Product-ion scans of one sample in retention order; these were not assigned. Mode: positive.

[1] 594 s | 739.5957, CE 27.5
184.0737/100%
185.0771/13%
86.0971/5%

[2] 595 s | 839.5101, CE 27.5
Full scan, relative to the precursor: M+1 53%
146.9820/100%
571.4706/72%
695.4634/46%
86.0971/34%
754.5367/33%
549.4898/26%
162.9563/11%
226.9519/8%
712.4390/7%
97.0076/6%

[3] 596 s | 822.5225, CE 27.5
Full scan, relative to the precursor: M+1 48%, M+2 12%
146.9820/100%
571.4709/79%
695.4635/38%
86.0971/34%
549.4890/31%
754.5368/31%
207.0398/4%
439.2229/3%

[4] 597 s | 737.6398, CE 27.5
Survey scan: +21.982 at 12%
184.0737/100%
86.0971/5%
186.0779/2%

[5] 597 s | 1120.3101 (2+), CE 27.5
571.4706/100%
754.5367/98%
695.4633/73%
755.5400/45%
572.4742/37%
549.4890/32%
696.4668/28%
550.4924/10%
756.5424/5%
198.0893/4%

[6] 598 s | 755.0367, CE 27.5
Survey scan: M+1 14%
146.9820/100%
86.0971/29%
571.4706/28%
572.4740/20%
549.4887/17%
550.4923/10%
695.4630/8%
696.4662/6%
439.2223/3%
95.0861/3%

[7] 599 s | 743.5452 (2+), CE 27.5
184.0737/100%
571.4706/20%
146.9820/19%
754.5366/12%
695.4634/12%
549.4888/8%
732.5547/4%
572.4739/3%
185.0771/3%
755.5403/2%

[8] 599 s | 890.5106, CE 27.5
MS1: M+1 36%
146.9820/100%
571.4709/83%
754.5367/50%
695.4633/48%
549.4890/34%
86.0971/33%
97.0066/6%
755.5392/5%
207.0399/3%
71.0738/3%

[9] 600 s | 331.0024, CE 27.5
98.9848/100%
159.0419/26%
176.9894/11%
174.9925/6%
97.0071/5%
216.0870/3%
116.9953/3%
159.0206/2%
215.0826/2%

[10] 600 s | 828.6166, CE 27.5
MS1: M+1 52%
577.5639/100%
701.5563/76%
760.4872/51%
86.0971/27%
760.6292/20%
146.9820/17%
226.9517/8%
167.9800/7%
97.0070/6%
571.4704/5%

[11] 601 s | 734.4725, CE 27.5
184.0736/100%
185.0770/26%
186.0779/10%
86.0971/5%

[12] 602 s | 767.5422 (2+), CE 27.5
626.5237/100%
146.9820/94%
597.4865/53%
571.4708/47%
695.4628/30%
754.5365/28%
780.5526/26%
721.4798/25%
549.4891/17%
339.2901/16%

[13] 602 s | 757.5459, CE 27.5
146.9821/100%
184.0738/49%
86.0971/36%
577.5638/27%
574.4805/21%
571.4702/17%
701.5582/13%
148.9864/12%
573.4771/11%
552.4974/10%

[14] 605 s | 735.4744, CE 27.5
184.0737/100%
185.0771/36%
186.0780/26%
735.4751/9%
86.0971/6%
187.0813/3%

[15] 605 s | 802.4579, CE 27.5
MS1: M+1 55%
734.4719/100%
167.9801/9%
478.2317/8%
413.2074/7%
185.9907/4%
301.2116/3%
146.9820/2%
184.0738/2%
97.0068/2%

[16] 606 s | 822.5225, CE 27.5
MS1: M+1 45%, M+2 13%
146.9820/100%
571.4708/85%
695.4634/42%
754.5367/34%
86.0971/33%
549.4889/32%
439.2226/4%
207.0396/4%
71.0737/3%

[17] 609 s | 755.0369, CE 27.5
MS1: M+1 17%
146.9820/100%
86.0971/31%
571.4710/27%
572.4743/20%
549.4891/15%
550.4924/10%
695.4635/6%
696.4670/5%
207.0397/4%
95.0862/4%

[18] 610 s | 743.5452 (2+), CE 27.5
184.0737/100%
146.9820/24%
571.4700/20%
695.4631/12%
754.5370/11%
602.5190/10%
549.4880/8%
572.4729/4%
732.5530/4%
696.4659/4%

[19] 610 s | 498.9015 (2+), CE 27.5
226.9518/100%
158.9644/62%
90.9772/38%
133.0863/5%
97.0059/4%
97.0091/4%
89.0603/3%
105.0705/2%
987.9814/2%
418.0402/2%

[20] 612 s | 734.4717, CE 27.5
184.0737/100%
185.0771/25%
186.0780/10%
86.0971/5%
734.4717/3%

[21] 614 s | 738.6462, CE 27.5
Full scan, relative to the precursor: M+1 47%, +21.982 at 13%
184.0737/100%
86.0971/5%

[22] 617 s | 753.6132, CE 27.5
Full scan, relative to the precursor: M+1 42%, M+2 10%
184.0737/100%
86.0971/4%

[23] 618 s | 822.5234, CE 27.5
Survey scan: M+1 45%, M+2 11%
146.9820/100%
571.4707/85%
695.4637/46%
754.5364/36%
549.4890/35%
86.0971/34%
184.0737/8%
207.0397/4%
439.2220/4%
71.0736/2%

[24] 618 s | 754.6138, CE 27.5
184.0737/100%
146.9820/49%
571.4709/22%
86.0971/20%
185.0771/13%
549.4890/13%
695.4633/6%
207.0397/2%

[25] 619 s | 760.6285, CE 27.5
184.0738/100%
185.0772/24%
577.5639/21%
86.0971/10%
186.0781/8%
701.5568/7%
226.9519/6%
216.9232/4%
146.9821/3%

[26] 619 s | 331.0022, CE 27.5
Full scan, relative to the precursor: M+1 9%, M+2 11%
98.9848/100%
159.0420/26%
176.9895/14%
174.9926/7%
237.0467/4%
116.9952/4%
80.9485/3%
97.0087/2%

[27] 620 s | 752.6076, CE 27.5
184.0737/100%
86.0971/5%

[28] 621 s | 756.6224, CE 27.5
184.0737/100%
185.0771/33%
186.0780/22%
146.9820/20%
86.0971/11%
573.4772/8%
551.4954/4%
65.9245/4%
187.0813/3%
572.4740/3%

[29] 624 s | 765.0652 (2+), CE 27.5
146.9820/100%
184.0737/64%
592.5300/37%
571.4707/31%
716.5229/22%
593.5334/22%
775.5961/18%
717.5261/18%
695.4630/17%
754.5364/17%

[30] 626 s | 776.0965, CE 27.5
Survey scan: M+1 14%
146.9820/100%
86.0971/31%
592.5302/31%
593.5336/19%
570.5483/15%
571.5517/10%
716.5227/8%
717.5261/6%
207.0396/4%
474.2982/3%

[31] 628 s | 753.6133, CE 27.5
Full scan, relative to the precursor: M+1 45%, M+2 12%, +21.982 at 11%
184.0736/100%
86.0971/4%

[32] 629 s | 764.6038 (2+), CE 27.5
184.0737/100%
146.9820/55%
592.5302/34%
716.5230/19%
775.5962/19%
571.4709/17%
593.5339/11%
570.5482/11%
695.4633/9%
754.5360/9%

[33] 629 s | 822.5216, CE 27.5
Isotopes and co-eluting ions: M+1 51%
146.9820/100%
571.4705/76%
695.4630/44%
86.0971/35%
754.5360/30%
549.4888/26%
184.0737/17%
439.2222/3%
207.0397/3%
754.4705/2%

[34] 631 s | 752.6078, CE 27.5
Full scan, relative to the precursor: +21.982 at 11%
184.0737/100%
86.0971/5%

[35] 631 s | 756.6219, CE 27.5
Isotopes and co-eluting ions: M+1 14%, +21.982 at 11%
184.0737/100%
185.0772/35%
186.0780/25%
86.0971/6%
187.0813/3%
146.9820/3%
87.1005/2%
125.0002/2%

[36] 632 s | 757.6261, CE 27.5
184.0737/100%
185.0771/44%
186.0780/44%
187.0813/10%
86.0971/8%
146.9820/7%
87.1004/2%
97.0082/2%

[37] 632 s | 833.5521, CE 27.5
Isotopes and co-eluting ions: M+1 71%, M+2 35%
146.9821/100%
592.5302/84%
716.5231/50%
775.5969/41%
86.0971/37%
570.5490/30%
207.0398/6%
184.0738/6%
97.0065/5%
474.2965/4%

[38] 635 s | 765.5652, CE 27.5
184.0738/100%
146.9821/88%
86.0971/33%
592.5303/17%
593.5335/13%
570.5484/10%
185.0772/10%
97.0070/9%
571.4708/9%
571.5526/6%

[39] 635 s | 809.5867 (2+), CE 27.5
184.0737/100%
775.5963/37%
592.5303/34%
146.9820/28%
716.5220/26%
185.0770/12%
570.5480/10%
776.5986/6%
593.5330/5%
717.5255/5%

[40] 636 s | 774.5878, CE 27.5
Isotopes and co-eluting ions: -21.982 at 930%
146.9821/100%
591.5240/51%
86.0971/30%
569.5422/26%
715.5169/11%
184.0737/8%
774.5912/6%
207.0397/5%
473.2919/4%
71.0737/2%

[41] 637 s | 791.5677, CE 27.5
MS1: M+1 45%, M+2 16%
162.9560/100%
86.0971/45%
732.4974/18%
570.5485/11%
606.5562/7%
146.9820/5%
184.0737/5%
71.0737/4%
97.0080/3%
95.0861/3%

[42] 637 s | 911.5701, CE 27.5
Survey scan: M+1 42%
146.9821/100%
592.5303/89%
716.5228/55%
775.5964/50%
86.0971/33%
570.5489/30%
97.0088/5%
207.0396/4%
474.2980/4%
164.9926/4%

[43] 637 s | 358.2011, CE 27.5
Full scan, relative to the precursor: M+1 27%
91.0549/100%
97.0086/76%
149.0236/41%
97.0051/34%
228.9231/32%
215.0836/30%
164.9211/20%
127.0970/15%
78.8701/14%
116.9379/14%

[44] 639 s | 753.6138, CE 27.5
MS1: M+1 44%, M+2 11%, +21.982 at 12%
184.0737/100%
86.0971/4%

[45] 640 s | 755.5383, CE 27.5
184.0736/100%
185.0770/25%
186.0779/10%
86.0971/5%

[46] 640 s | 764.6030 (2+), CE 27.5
184.0737/100%
146.9820/37%
592.5302/24%
775.5961/15%
716.5227/15%
705.4834/10%
570.5482/8%
623.5023/6%
571.4721/5%
164.0085/4%

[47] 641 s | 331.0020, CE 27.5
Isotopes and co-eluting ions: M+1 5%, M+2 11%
98.9847/100%
159.0419/22%
176.9896/13%
174.9925/9%
80.9486/4%
215.0834/4%
97.0063/3%
237.0470/3%
116.9952/2%

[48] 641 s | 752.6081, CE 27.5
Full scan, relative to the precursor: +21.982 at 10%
184.0737/100%
86.0971/4%

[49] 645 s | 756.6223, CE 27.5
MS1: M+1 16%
184.0737/100%
185.0772/34%
186.0780/25%
86.0971/7%
187.0813/3%
146.9820/2%
87.1005/2%

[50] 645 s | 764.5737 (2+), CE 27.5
184.0737/100%
146.9821/58%
592.5309/26%
705.4835/23%
623.5026/22%
716.5231/21%
775.5956/15%
164.0084/14%
570.5467/9%
601.5214/9%

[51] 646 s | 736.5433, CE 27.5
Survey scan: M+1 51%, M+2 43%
74.0972/100%
495.2668/2%

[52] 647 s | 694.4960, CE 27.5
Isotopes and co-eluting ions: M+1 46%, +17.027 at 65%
495.2670/100%
551.3298/84%
607.3922/44%
439.2042/11%
663.4551/11%
611.3876/9%
555.3251/9%
667.4509/5%
97.0066/5%
55.0297/4%

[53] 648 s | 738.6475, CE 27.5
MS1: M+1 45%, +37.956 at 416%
184.0737/100%
74.0972/25%
86.0971/6%
146.9820/5%
75.1006/4%
97.0073/2%
679.4697/2%

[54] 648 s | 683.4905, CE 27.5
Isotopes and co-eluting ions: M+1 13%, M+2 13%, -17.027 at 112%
554.3393/100%
497.2736/94%
498.2761/92%
610.4017/78%
66.0354/72%
553.3371/65%
496.2709/37%
97.0070/24%
609.3982/20%
666.4630/18%

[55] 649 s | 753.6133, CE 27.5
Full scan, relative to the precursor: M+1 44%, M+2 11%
184.0737/100%
86.0971/4%

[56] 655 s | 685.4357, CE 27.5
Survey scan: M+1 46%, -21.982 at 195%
685.4370/100%
570.5486/1%

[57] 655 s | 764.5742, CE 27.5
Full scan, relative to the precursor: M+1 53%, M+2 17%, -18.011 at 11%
102.1283/100%
60.0817/5%

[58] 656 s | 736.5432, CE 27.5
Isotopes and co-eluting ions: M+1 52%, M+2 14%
74.0972/100%
551.3292/3%
495.2671/3%
184.0738/3%

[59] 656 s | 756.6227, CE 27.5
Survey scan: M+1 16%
184.0738/100%
185.0771/33%
186.0780/24%
86.0971/7%
187.0816/4%
146.9821/2%
125.0003/2%
573.4769/2%

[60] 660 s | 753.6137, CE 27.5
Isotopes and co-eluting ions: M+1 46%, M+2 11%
184.0737/100%
86.0971/4%

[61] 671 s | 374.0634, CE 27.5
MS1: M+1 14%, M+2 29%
98.9847/100%
97.0085/84%
174.9926/57%
278.1797/43%
364.8026/41%
254.0779/39%
239.0559/39%
87.9630/38%
137.8709/37%
63.9634/35%

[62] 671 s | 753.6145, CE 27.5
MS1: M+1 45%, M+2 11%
184.0737/100%
86.0971/5%

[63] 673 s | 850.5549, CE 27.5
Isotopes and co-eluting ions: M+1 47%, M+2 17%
146.9821/100%
599.5022/92%
723.4952/47%
782.5681/34%
86.0971/33%
577.5204/28%
97.0066/6%
207.0398/4%
467.2534/3%
71.0738/2%

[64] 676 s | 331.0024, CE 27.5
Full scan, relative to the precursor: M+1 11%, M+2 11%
98.9848/100%
159.0421/26%
176.9896/14%
174.9928/8%
237.0467/4%
100.9890/4%
116.9952/4%
80.9486/3%
275.1407/2%
97.0087/2%

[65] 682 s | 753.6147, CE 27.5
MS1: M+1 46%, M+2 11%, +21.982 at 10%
184.0737/100%
86.0971/5%

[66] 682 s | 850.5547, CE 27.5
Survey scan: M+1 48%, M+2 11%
146.9820/100%
599.5021/88%
723.4948/41%
86.0971/34%
577.5203/34%
782.5683/33%
207.0399/4%
467.2543/4%
71.0737/3%

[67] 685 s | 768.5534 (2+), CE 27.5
627.5358/100%
341.3055/72%
184.0737/35%
203.1798/11%
146.9821/10%
119.0860/7%
109.1017/6%
599.5020/5%
330.2795/5%
395.3163/5%

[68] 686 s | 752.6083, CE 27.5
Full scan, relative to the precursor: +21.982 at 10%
184.0738/100%
86.0971/6%
97.0072/3%

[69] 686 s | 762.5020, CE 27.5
184.0737/100%
185.0771/25%
186.0779/9%
86.0971/5%
762.5031/4%

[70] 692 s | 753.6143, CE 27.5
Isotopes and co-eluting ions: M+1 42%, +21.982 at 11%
184.0737/100%
86.0971/5%

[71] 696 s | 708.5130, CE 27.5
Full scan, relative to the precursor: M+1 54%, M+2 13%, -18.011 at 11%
495.2670/100%
551.3298/89%
607.3925/46%
663.4549/16%
439.2045/14%
611.3866/11%
555.3250/9%
667.4507/8%
97.0065/6%
300.8955/5%

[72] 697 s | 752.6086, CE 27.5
184.0737/100%
86.0971/5%
97.0056/2%
363.2899/2%
216.9229/2%
226.9516/2%
88.1127/2%

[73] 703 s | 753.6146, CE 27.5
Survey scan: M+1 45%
184.0738/100%
86.0971/5%

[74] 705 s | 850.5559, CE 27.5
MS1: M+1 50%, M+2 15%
146.9820/100%
599.5021/75%
723.4944/46%
782.5685/32%
577.5206/32%
86.0971/29%
184.0736/6%
97.0061/4%
207.0397/3%
467.2544/3%

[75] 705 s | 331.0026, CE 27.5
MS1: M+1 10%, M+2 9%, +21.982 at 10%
98.9848/100%
159.0420/21%
176.9897/10%
174.9926/7%
80.9485/5%
97.0090/4%
97.0055/3%
100.9891/2%
116.9952/2%

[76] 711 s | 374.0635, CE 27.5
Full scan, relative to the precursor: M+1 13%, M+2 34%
97.0086/100%
174.9927/54%
213.1851/44%
97.0053/43%
98.9848/42%
304.6842/24%
247.2828/24%
168.1388/24%
296.9557/22%
291.9322/21%

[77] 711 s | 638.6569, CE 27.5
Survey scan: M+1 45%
102.1283/100%
60.0816/4%

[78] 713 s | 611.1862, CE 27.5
74.0972/100%
356.0704/51%
355.0700/39%
91.0580/39%
285.0105/28%
97.0091/24%
97.0055/20%
239.0957/19%
299.0622/19%
286.0104/16%

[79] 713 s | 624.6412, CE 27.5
88.1128/100%
226.9519/43%
216.9231/37%
158.9644/12%
90.9773/10%
80.9485/6%
282.2800/6%
281.2960/3%
299.3062/3%
97.0080/3%

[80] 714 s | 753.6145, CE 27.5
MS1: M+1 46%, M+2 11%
184.0737/100%
86.0971/5%

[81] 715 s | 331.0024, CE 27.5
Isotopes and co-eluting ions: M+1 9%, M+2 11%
98.9848/100%
159.0421/25%
176.9897/9%
97.0081/7%
174.9923/7%
80.9486/3%
100.9890/3%
116.9951/2%
215.0838/2%
237.0463/2%

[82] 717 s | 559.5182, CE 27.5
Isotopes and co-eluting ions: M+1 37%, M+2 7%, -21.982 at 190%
559.5187/100%
559.4287/1%
559.6094/1%
559.4465/1%

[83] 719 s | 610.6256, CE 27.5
74.0972/100%
355.0704/71%
239.0953/45%
91.0580/43%
285.0099/33%
299.0625/29%
282.2793/17%
299.3057/17%
415.1286/16%
73.0474/14%

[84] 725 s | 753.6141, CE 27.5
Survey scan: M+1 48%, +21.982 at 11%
184.0738/100%
86.0972/4%

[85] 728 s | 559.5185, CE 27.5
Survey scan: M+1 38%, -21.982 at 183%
559.5187/100%
97.0072/1%

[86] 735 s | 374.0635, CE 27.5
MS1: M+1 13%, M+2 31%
98.9849/100%
213.1853/76%
97.0087/48%
174.9927/46%
176.9891/38%
252.9976/35%
346.0161/32%
52.9182/29%
225.9771/29%
154.9383/28%

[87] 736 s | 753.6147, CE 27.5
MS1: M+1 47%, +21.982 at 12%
184.0737/100%
86.0971/5%

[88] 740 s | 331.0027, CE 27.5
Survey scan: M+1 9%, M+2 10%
98.9848/100%
159.0421/25%
176.9896/12%
80.9485/4%
174.9926/4%
97.0084/3%
237.0474/2%
116.9952/2%
252.9980/2%

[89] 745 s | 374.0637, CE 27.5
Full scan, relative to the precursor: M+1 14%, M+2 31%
97.0066/100%
98.9848/78%
174.9926/39%
102.1282/15%
122.0569/14%
176.9893/14%
211.1479/12%
75.9436/11%
113.1542/11%

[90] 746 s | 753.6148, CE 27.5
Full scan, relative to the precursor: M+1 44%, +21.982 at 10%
184.0737/100%
86.0971/4%

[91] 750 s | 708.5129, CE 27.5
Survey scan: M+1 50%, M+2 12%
551.3299/100%
495.2669/99%
607.3917/63%
300.8957/16%
97.0069/15%
663.4557/14%
439.2052/12%
555.3243/11%
611.3869/11%
667.4484/9%

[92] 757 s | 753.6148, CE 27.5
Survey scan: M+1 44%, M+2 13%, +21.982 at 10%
184.0738/100%
86.0971/4%

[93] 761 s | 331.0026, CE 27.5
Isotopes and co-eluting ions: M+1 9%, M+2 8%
98.9848/100%
159.0420/23%
176.9896/13%
97.0069/7%
174.9928/6%
80.9486/3%
116.9953/3%
100.9890/2%

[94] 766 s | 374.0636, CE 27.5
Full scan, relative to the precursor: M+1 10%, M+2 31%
65.9914/100%
65.9933/96%
98.9848/68%
97.0083/47%
174.9924/35%
213.1854/26%
255.2333/22%
159.0420/20%
96.1077/19%
201.8190/18%

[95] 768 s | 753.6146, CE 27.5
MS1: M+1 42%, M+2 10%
184.0737/100%
86.0971/4%

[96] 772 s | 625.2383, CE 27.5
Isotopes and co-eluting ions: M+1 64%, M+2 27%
226.9518/100%
239.0953/92%
216.9232/85%
225.0433/52%
158.9644/36%
240.0951/33%
167.0559/32%
90.9772/28%
226.0428/26%
80.9486/20%

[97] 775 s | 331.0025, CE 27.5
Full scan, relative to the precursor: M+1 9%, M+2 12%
98.9848/100%
159.0420/25%
176.9897/12%
97.0078/9%
174.9926/5%
80.9485/4%
116.9952/2%
228.7540/2%

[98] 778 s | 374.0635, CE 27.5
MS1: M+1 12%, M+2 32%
97.0066/100%
98.9848/49%
174.9926/42%
138.8676/22%
131.9421/21%
252.9978/20%
239.2956/20%
72.9329/19%
65.8942/19%
177.0728/18%

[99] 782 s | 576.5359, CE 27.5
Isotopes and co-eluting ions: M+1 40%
97.0078/100%
158.9652/22%
394.4407/21%
260.8929/20%
322.1582/20%
507.7405/19%
73.0335/19%
107.1448/18%
218.2234/18%
68.9850/18%

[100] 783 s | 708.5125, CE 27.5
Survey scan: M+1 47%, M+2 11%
495.2671/100%
551.3297/95%
607.3923/49%
300.8962/18%
439.2040/14%
368.8831/12%
97.0074/10%
663.4536/10%
667.4510/8%
555.3242/8%

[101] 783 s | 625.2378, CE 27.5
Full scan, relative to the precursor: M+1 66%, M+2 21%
226.9519/100%
216.9230/80%
239.0954/60%
225.0433/42%
158.9643/36%
66.0038/34%
90.9772/29%
240.0957/26%
167.0557/22%
299.0623/21%

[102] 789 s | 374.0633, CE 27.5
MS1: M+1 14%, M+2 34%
98.9847/100%
174.9924/55%
97.0087/53%
97.0061/50%
215.8459/39%
364.4250/37%
176.9896/36%
102.1282/31%
320.8244/30%

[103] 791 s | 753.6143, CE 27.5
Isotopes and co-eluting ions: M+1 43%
184.0737/100%
86.0971/4%

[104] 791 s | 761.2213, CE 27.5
184.0737/100%
299.0622/15%
91.0580/13%
300.0624/12%
167.0558/11%
185.0771/11%
301.0590/10%
226.9519/9%
239.0953/8%
361.0262/7%

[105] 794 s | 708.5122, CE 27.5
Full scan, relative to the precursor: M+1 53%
495.2671/100%
551.3298/92%
607.3918/41%
300.8956/27%
97.0076/17%
611.3855/12%
663.4531/11%
439.2033/10%
555.3240/9%
232.8969/8%

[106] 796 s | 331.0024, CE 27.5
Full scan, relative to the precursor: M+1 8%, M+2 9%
98.9848/100%
159.0420/27%
176.9898/12%
174.9924/8%
97.0067/7%
80.9486/4%
215.0838/3%
159.0208/3%
237.0474/2%
100.9889/2%

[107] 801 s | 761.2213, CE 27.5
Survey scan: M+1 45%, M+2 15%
184.0737/100%
299.0623/13%
91.0580/11%
300.0624/11%
185.0771/10%
301.0590/10%
226.9519/10%
167.0558/9%
216.9231/7%
239.0951/7%

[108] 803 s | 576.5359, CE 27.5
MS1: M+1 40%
97.0083/100%
204.8427/39%
563.0900/39%
302.8394/38%
447.2697/36%
522.5641/36%
292.8544/35%
290.2440/32%
126.1095/32%
107.0496/31%

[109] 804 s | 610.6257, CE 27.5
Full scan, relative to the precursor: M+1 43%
282.2797/100%
310.3110/94%
327.3376/58%
299.3061/55%
281.2956/51%
309.3269/41%
355.0704/30%
565.5677/26%
91.0581/18%
239.0954/16%

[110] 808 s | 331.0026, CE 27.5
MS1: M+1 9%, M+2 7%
98.9848/100%
159.0421/24%
176.9896/13%
174.9926/7%
215.0836/3%
97.0078/3%
80.9486/3%
237.0480/2%
159.0206/2%
116.9953/2%

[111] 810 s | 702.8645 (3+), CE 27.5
226.9519/100%
362.9268/22%
158.9644/11%
294.9393/7%
430.9143/5%
311.2585/4%
339.2895/4%

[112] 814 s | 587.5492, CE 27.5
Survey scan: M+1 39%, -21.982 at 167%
587.5501/100%
97.0070/1%

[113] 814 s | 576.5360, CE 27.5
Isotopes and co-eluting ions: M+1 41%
97.0080/100%
229.1447/22%
237.8020/15%
417.9443/14%
470.4763/14%
505.8135/14%
128.9539/13%
287.8064/13%
384.0324/13%
398.4120/13%

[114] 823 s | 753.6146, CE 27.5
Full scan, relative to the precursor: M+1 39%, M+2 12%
184.0738/100%
86.0972/5%
65.9604/4%

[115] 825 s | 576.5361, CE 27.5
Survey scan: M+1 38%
97.0068/100%
331.1901/21%
172.8638/19%
287.0008/18%

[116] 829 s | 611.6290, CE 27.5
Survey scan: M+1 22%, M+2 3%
282.2800/100%
311.3144/76%
283.2830/76%
328.3411/50%
310.3106/50%
299.3068/50%
356.0718/49%
91.0581/46%
327.3376/41%
300.3094/40%

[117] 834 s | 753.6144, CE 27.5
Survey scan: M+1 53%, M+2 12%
184.0737/100%
86.0971/5%

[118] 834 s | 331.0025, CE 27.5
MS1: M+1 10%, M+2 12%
98.9848/100%
159.0420/22%
176.9896/12%
174.9925/7%
97.0083/6%
80.9486/5%
237.0471/3%
159.0208/2%
215.0836/2%
100.9889/2%

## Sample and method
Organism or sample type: Homo sapiens
MS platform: Thermo Q Exactive Orbitrap
Preparation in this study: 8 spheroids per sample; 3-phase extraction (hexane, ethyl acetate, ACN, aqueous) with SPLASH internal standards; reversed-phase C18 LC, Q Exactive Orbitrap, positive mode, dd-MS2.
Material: Adipocyte spheroids
Extract: ACN phase
Time: day 19
Strain: TERT-hWA
Method: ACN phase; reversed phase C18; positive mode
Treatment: adipogenic differentiation cocktail
Study: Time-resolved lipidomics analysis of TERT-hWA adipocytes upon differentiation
